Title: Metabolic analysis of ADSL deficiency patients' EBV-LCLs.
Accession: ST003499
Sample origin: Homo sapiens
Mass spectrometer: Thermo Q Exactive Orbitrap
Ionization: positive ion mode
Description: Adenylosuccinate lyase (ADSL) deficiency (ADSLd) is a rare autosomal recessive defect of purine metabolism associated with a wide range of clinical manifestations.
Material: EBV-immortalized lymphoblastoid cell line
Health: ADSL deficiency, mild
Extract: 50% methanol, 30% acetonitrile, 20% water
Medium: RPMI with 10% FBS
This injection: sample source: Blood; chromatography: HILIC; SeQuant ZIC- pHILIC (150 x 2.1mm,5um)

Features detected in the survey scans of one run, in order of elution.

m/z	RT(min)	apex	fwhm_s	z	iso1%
475.364	1.53	2.6e5	20	-	-
113.060	1.53	2.3e5	10	-	-
510.392	1.53	2.2e5	8	-	-
550.386	1.53	2.2e5	5	-	-
336.201	1.55	5.5e5	13	-	-
304.175	1.55	4.8e5	8	-	-
211.133	1.55	4.7e5	11	-	-
324.202	1.55	4.7e5	6	-	-
309.127	1.55	4.3e5	6	-	-
266.173	1.55	4.2e5	5	-	-
181.122	1.55	3.9e5	13	-	-
399.358	1.55	3.7e5	9	-	-
292.175	1.55	3.7e5	13	-	-
466.329	1.55	3.7e5	11	-	-
262.165	1.55	3.5e5	13	-	-
209.154	1.55	3.2e5	20	-	-
499.339	1.55	3.2e5	25	-	-
272.149	1.55	3.2e5	13	-	-
229.143	1.55	3.2e5	8	-	-
192.102	1.55	2.7e5	15	-	-
436.355	1.55	2.3e5	8	-	-
371.327	1.57	7.3e5	8	-	-
297.217	1.57	6.7e5	5	-	-
434.339	1.57	5.5e5	11	-	-
278.160	1.57	5.3e5	8	-	-
482.360	1.57	5.2e5	9	-	-
272.258	1.57	4.4e5	8	-	-
755.539	1.57	4.2e5	36	-	-
400.342	1.57	3.0e5	8	-	-
271.154	1.57	2.3e5	10	-	-
354.284	1.57	2.3e5	13	-	-
183.102	1.59	7.0e5	9	-	-
193.144	1.59	5.3e5	515	-	-
212.164	1.59	5.2e5	9	-	-
173.117	1.59	5.2e5	7	-	-
179.128	1.59	4.8e5	5	-	-
180.102	1.59	3.7e5	11	-	-
169.122	1.59	3.5e5	6	-	-
472.275	1.59	3.5e5	6	-	-
115.075	1.59	3.2e5	9	-	-
230.175	1.59	3.2e5	9	-	-
137.096	1.59	3.0e5	10	-	-
97.065	1.59	3.0e5	21	-	-
276.180	1.59	2.8e5	13	-	-
123.117	1.59	2.7e5	18	-	-
276.144	1.59	2.5e5	10	-	-
358.368	1.59	2.5e5	19	-	-
109.065	1.59	2.4e5	10	-	-
494.324	1.59	2.2e5	6	-	-
118.065	1.59	2.0e5	26	-	-
435.331	1.59	1.6e5	15	-	-
87.623	1.59	1.4e5	7	-	-
230.140	1.61	6.6e5	13	-	-
122.096	1.61	6.5e5	7	-	-
790.562	1.61	6.3e5	18	-	-
283.175	1.61	6.2e5	6	-	-
167.107	1.61	4.5e5	16	-	-
141.091	1.61	3.4e5	9	-	-
139.075	1.61	3.1e5	25	-	-
95.086	1.61	2.8e5	11	-	-
101.060	1.61	2.7e5	7	-	-
165.091	1.61	2.7e5	9	-	-
749.621	1.61	2.3e5	10	-	-
151.112	1.61	2.0e5	6	-	-
788.545	1.61	1.4e5	17	-	-
184.133	1.63	8.3e5	6	-	-
231.124	1.63	7.3e5	13	-	-
202.144	1.63	5.7e5	7	-	-
198.149	1.63	5.4e5	6	-	-
228.123	1.63	5.1e5	6	-	-
261.121	1.63	5.0e5	7	-	-
234.134	1.63	3.9e5	51	-	-
256.165	1.63	3.8e5	6	-	-
218.139	1.63	3.6e5	6	-	-
313.176	1.63	3.3e5	14	-	-
125.096	1.63	2.8e5	19	-	-
156.138	1.63	2.7e5	7	-	-
201.112	1.63	2.7e5	5	-	-
242.139	1.63	2.5e5	7	-	-
185.117	1.63	2.1e5	14	-	-
258.134	1.63	1.9e5	10	-	-
416.213	1.65	8.1e5	5	-	-
186.113	1.65	7.6e5	9	-	-
229.155	1.65	6.5e5	5	-	-
225.135	1.65	5.9e5	6	-	-
142.123	1.65	4.7e5	6	-	-
174.112	1.65	4.0e5	7	-	-
246.134	1.65	2.9e5	12	-	-
196.097	1.65	2.8e5	11	-	-
216.123	1.65	2.8e5	12	-	-
168.066	1.65	2.5e5	6	-	-
480.326	1.65	2.1e5	22	-	-
213.113	1.67	7.0e5	10	-	-
328.160	1.67	6.0e5	5	-	-
194.118	1.67	5.8e5	18	-	-
166.117	1.67	4.8e5	7	-	-
156.102	1.67	3.8e5	7	-	-
158.081	1.67	3.6e5	11	-	-
244.118	1.67	2.3e5	9	-	-
791.563	1.67	2.2e5	16	-	-
184.097	1.67	1.9e5	6	-	-
167.082	1.67	1.9e5	10	-	-
111.044	1.67	1.9e5	25	-	-
154.086	1.67	1.9e5	10	-	-
214.107	1.67	1.5e5	10	-	-
189.123	1.69	8.3e5	31	-	-
186.076	1.69	2.9e5	21	-	-
168.123	1.69	2.6e5	10	-	-
198.124	1.69	2.6e5	6	-	-
213.094	1.69	2.6e5	21	-	-
157.097	1.69	2.3e5	29	-	-
235.913	1.69	2.1e5	22	-	-
384.207	1.69	2.1e5	6	-	-
284.295	1.69	1.9e5	30	-	-
203.103	1.69	1.6e5	6	-	-
797.586	1.69	1.5e5	6	-	-
315.158	1.71	4.0e5	19	-	-
128.071	1.71	4.0e5	18	-	-
97.991	1.71	2.7e5	20	-	-
127.050	1.71	2.2e5	21	-	-
242.100	1.73	7.1e5	10	-	-
111.067	1.73	3.2e5	36	-	-
236.073	1.73	3.0e5	29	-	-
123.040	1.73	2.5e5	22	-	-
702.542	1.73	1.9e5	13	-	-
124.076	1.73	1.0e5	6	-	-
86.060	1.75	7.5e5	30	-	-
157.170	1.75	5.9e5	51	-	-
305.252	1.75	4.1e5	21	-	-
142.086	1.75	3.0e5	14	-	-
445.165	1.75	2.9e5	21	-	-
494.347	1.75	2.4e5	13	-	-
235.080	1.78	3.9e5	30	-	-
180.044	1.78	3.7e5	20	-	-
125.084	1.78	1.7e5	9	-	-
176.092	1.78	1.6e5	30	-	-
526.432	1.78	1.6e5	9	-	-
195.138	1.78	7.3e4	8	-	-
139.050	1.80	3.6e5	13	-	-
196.080	1.80	2.8e5	19	-	-
212.106	1.80	2.8e5	13	-	-
275.104	1.80	2.6e5	30	-	-
464.286	1.80	1.9e5	14	-	-
186.124	1.80	1.8e5	14	-	-
172.110	1.80	1.7e5	10	-	-
161.092	1.80	1.6e5	11	-	-
729.523	1.80	1.5e5	16	-	-
185.092	1.80	1.3e5	15	-	-
107.070	1.80	1.3e5	106	-	-
137.096	1.80	1.3e5	14	-	-
193.095	1.82	2.8e5	16	-	-
204.087	1.82	1.9e5	16	-	-
121.040	1.82	1.7e5	6	-	-
109.065	1.82	1.5e5	31	-	-
182.081	1.82	9.4e4	11	-	-
146.081	1.84	3.5e5	17	-	-
198.087	1.84	3.3e5	13	-	-
164.067	1.84	2.7e5	29	-	-
103.955	1.84	1.7e5	13	-	-
352.246	1.84	1.6e5	25	-	-
212.091	1.86	6.4e5	19	-	-
386.379	1.86	1.9e5	19	-	-
212.081	1.86	1.7e5	16	-	-
332.006	1.86	1.6e5	56	-	-
393.236	1.86	1.5e5	11	-	-
212.064	1.86	1.4e5	21	-	-
374.363	1.86	1.1e5	17	-	-
169.097	1.86	1.0e5	10	-	-
250.051	1.88	6.7e5	30	-	-
98.984	1.88	3.4e5	53	-	-
146.165	1.88	2.2e5	9	-	-
176.071	1.88	2.2e5	19	-	-
114.055	1.88	1.1e5	11	-	-
152.047	1.90	2.3e5	34	-	-
215.094	1.90	1.6e5	21	-	-
344.035	1.92	1.9e5	55	-	-
475.365	1.92	1.6e5	16	-	-
274.165	1.92	1.5e5	26	-	-
197.117	1.92	1.5e5	56	-	-
393.070	1.92	1.5e5	14	-	-
135.080	1.92	1.2e5	11	-	-
174.076	1.92	1.1e5	10	-	-
255.159	1.92	9.8e4	16	-	-
165.091	1.92	9.6e4	24	-	-
139.018	1.94	7.1e5	5	-	-
393.208	1.94	2.7e5	15	-	-
769.555	1.94	2.2e5	15	-	-
352.132	1.94	2.0e5	20	-	-
336.109	1.94	1.8e5	20	-	-
371.327	1.94	1.4e5	20	-	-
817.648	1.94	1.3e5	10	-	-
304.261	1.94	1.1e5	12	-	-
316.212	1.96	1.8e5	20	-	-
520.333	1.96	1.5e5	20	-	-
357.088	1.96	1.2e5	16	-	-
680.480	1.96	1.0e5	7	-	-
393.202	1.98	1.9e5	13	-	-
325.248	1.98	1.5e5	15	-	-
192.138	1.98	1.4e5	22	-	-
171.102	1.98	1.2e5	24	-	-
268.263	1.98	1.2e5	13	-	-
185.117	1.98	1.1e5	30	-	-
564.359	1.98	8.8e4	7	-	-
202.144	2.00	1.4e5	28	-	-
149.117	2.00	1.3e5	48	-	-
292.175	2.00	1.3e5	15	-	-
179.107	2.00	1.1e5	46	-	-
253.155	2.03	7.9e5	36	-	-
315.174	2.03	3.9e5	34	1	29
768.550	2.03	3.5e5	14	-	-
311.233	2.03	1.6e5	19	-	-
284.286	2.03	1.2e5	23	-	-
230.248	2.03	1.2e5	11	-	-
267.159	2.03	1.2e5	20	-	-
272.258	2.03	1.1e5	18	-	-
187.152	2.03	1.1e5	14	-	-
123.117	2.03	1.1e5	15	-	-
302.160	2.03	1.0e5	8	-	-
230.175	2.03	9.2e4	11	-	-
113.060	2.03	8.7e4	8	-	-
199.133	2.03	8.3e4	10	-	-
98.984	2.05	3.0e5	46	-	-
297.217	2.05	1.2e5	14	-	-
139.112	2.05	1.0e5	15	-	-
164.074	2.05	9.8e4	15	-	-
251.164	2.05	9.6e4	21	-	-
107.086	2.05	7.8e4	15	-	-
300.290	2.07	3.5e5	24	-	-
179.128	2.07	1.2e5	36	-	-
288.253	2.07	1.2e5	30	-	-
227.128	2.07	9.8e4	23	-	-
202.086	2.07	9.5e4	16	-	-
109.076	2.07	8.4e4	29	-	-
302.196	2.09	4.2e5	20	-	-
346.032	2.09	2.1e5	180	-	-
256.175	2.09	2.1e5	28	-	-
263.081	2.09	1.6e5	34	-	-
155.070	2.09	1.1e5	20	-	-
324.201	2.09	9.8e4	15	-	-
195.138	2.09	9.4e4	19	-	-
275.136	2.11	1.5e5	24	-	-
254.158	2.11	1.3e5	30	-	-
880.716	2.13	1.1e5	30	-	-
225.148	2.13	9.6e4	30	-	-
194.115	2.15	1.7e5	19	-	-
198.149	2.15	1.2e5	24	-	-
216.159	2.15	1.2e5	26	-	-
220.182	2.17	1.1e5	23	-	-
235.154	2.17	8.4e4	9	-	-
251.175	2.17	8.3e4	10	-	-
148.112	2.19	1.2e5	26	-	-
212.149	2.19	8.6e4	19	-	-
174.149	2.19	8.5e4	13	-	-
257.099	2.21	3.2e5	10	-	-
235.118	2.21	1.5e5	9	-	-
219.113	2.23	1.8e5	29	-	-
342.202	2.23	8.1e4	9	-	-
152.107	2.25	2.0e5	23	-	-
266.160	2.25	8.0e4	15	-	-
156.085	2.25	8.0e4	14	-	-
177.063	2.28	2.7e5	19	-	-
72.044	2.28	2.3e5	20	-	-
184.097	2.28	1.2e5	14	-	-
192.159	2.28	1.2e5	20	-	-
143.118	2.28	1.1e5	31	-	-
163.123	2.28	1.1e5	24	-	-
101.107	2.28	1.0e5	19	-	-
271.115	2.28	1.0e5	16	-	-
227.175	2.28	8.5e4	6	-	-
123.059	2.28	8.1e4	15	-	-
187.097	2.28	8.1e4	18	-	-
138.091	2.30	8.6e5	21	1	10
168.123	2.30	4.8e5	13	-	-
192.069	2.30	3.3e5	6	-	-
242.100	2.30	2.6e5	11	-	-
247.167	2.30	2.5e5	6	-	-
225.135	2.30	2.4e5	8	-	-
210.110	2.30	2.3e5	8	-	-
173.078	2.30	2.1e5	13	-	-
124.076	2.30	2.1e5	11	-	-
162.128	2.30	1.7e5	14	-	-
272.186	2.30	1.3e5	30	-	-
198.087	2.30	1.3e5	10	-	-
140.107	2.30	1.3e5	21	-	-
133.086	2.30	1.1e5	21	-	-
84.044	2.30	1.1e5	20	-	-
162.112	2.30	9.0e4	16	-	-
246.170	2.32	7.0e5	13	1	20
170.118	2.32	6.5e5	9	1	15
152.071	2.32	4.1e5	10	-	-
139.018	2.32	3.8e5	11	-	-
131.118	2.32	3.4e5	13	-	-
121.040	2.32	2.9e5	10	-	-
110.060	2.32	2.6e5	18	-	-
208.133	2.32	2.4e5	26	-	-
144.066	2.32	2.2e5	10	-	-
133.076	2.32	2.0e5	14	-	-
103.955	2.32	2.0e5	140	-	-
274.910	2.32	1.8e5	23	-	-
219.142	2.32	1.5e5	11	-	-
219.097	2.32	1.4e5	26	-	-
174.055	2.32	1.3e5	9	-	-
206.139	2.32	1.1e5	20	-	-
318.900	2.32	1.0e5	18	-	-
296.052	2.32	8.8e4	15	-	-
215.094	2.32	7.8e4	10	-	-
113.071	2.32	7.4e4	13	-	-
103.087	2.32	7.4e4	9	-	-
234.918	2.34	4.3e5	23	-	-
132.066	2.34	1.5e5	35	-	-
74.060	2.34	1.4e5	35	-	-
123.051	2.34	1.3e5	11	-	-
180.159	2.34	1.3e5	34	-	-
146.060	2.34	1.1e5	9	-	-
208.154	2.34	1.1e5	26	-	-
117.066	2.34	1.0e5	21	-	-
236.149	2.34	9.9e4	14	-	-
102.055	2.34	8.6e4	21	-	-
168.946	2.36	4.0e5	34	-	-
275.258	2.36	8.3e4	18	-	-
144.927	2.40	1.9e5	43	-	-
237.170	2.40	1.2e5	31	-	-
296.918	2.40	9.5e4	25	-	-
188.958	2.42	1.0e5	20	-	-
360.047	2.42	1.0e5	18	-	-
358.050	2.42	8.8e4	24	-	-
405.199	2.44	5.4e5	86	1	31
439.382	2.44	1.1e5	29	-	-
276.196	2.46	1.7e5	44	-	-
198.185	2.46	1.6e5	57	-	-
224.186	2.46	1.1e5	33	-	-
190.957	2.46	9.6e4	19	-	-
194.129	2.51	7.9e4	10	-	-
781.637	2.51	7.5e4	11	-	-
251.185	2.53	6.1e5	185	-	-
400.244	2.53	6.1e5	38	-	-
461.349	2.53	6.1e5	10	-	-
249.134	2.53	4.5e5	16	-	-
208.108	2.53	4.0e5	19	-	-
332.185	2.53	3.6e5	36	1	23
408.368	2.53	3.0e5	34	-	-
237.911	2.53	2.9e5	11	-	-
350.326	2.53	2.8e5	53	-	-
398.241	2.53	2.7e5	10	-	-
383.217	2.53	2.5e5	36	-	-
335.158	2.53	2.4e5	19	-	-
193.134	2.53	2.3e5	43	-	-
364.342	2.53	2.0e5	34	-	-
223.169	2.53	1.6e5	14	-	-
147.984	2.53	1.6e5	76	-	-
512.416	2.53	1.4e5	39	-	-
309.228	2.53	1.3e5	18	-	-
336.311	2.53	1.3e5	50	-	-
264.159	2.53	1.2e5	35	-	-
235.154	2.53	1.2e5	64	-	-
190.111	2.53	1.1e5	6	-	-
483.408	2.53	1.1e5	35	-	-
200.201	2.53	1.1e5	30	-	-
374.244	2.53	1.1e5	11	-	-
370.234	2.53	9.9e4	24	-	-
414.259	2.53	9.8e4	11	-	-
105.953	2.53	9.6e4	21	-	-
570.457	2.53	9.4e4	31	-	-
237.196	2.53	8.6e4	13	-	-
165.102	2.53	8.5e4	22	-	-
130.123	2.53	8.0e4	21	-	-
190.098	2.55	7.4e5	7	-	-
151.123	2.55	5.5e5	394	-	-
313.176	2.55	5.4e5	15	-	-
344.228	2.55	4.9e5	14	1	15
394.353	2.55	4.4e5	46	1	23
270.181	2.55	4.2e5	9	-	-
244.191	2.55	3.8e5	7	-	-
125.107	2.55	3.6e5	15	-	-
215.125	2.55	3.5e5	12	-	-
205.108	2.55	3.3e5	14	-	-
151.032	2.55	3.3e5	10	-	-
191.082	2.55	3.1e5	10	-	-
273.167	2.55	3.0e5	10	-	-
240.171	2.55	3.0e5	7	-	-
271.166	2.55	2.9e5	16	-	-
272.150	2.55	2.8e5	15	-	-
354.285	2.55	2.4e5	26	-	-
191.093	2.55	2.4e5	15	-	-
526.431	2.55	2.3e5	34	-	-
496.421	2.55	2.3e5	39	-	-
380.337	2.55	2.3e5	35	1	33
295.166	2.55	2.0e5	19	-	-
254.139	2.55	1.8e5	9	-	-
330.203	2.55	1.7e5	6	-	-
283.175	2.55	1.5e5	16	-	-
147.055	2.55	1.3e5	25	-	-
251.175	2.55	1.3e5	19	-	-
210.170	2.55	1.3e5	70	-	-
520.333	2.55	1.3e5	36	-	-
365.207	2.55	1.2e5	16	-	-
169.134	2.55	1.1e5	37	-	-
182.118	2.55	1.0e5	19	-	-
221.138	2.55	9.0e4	17	-	-
284.185	2.55	8.9e4	20	-	-
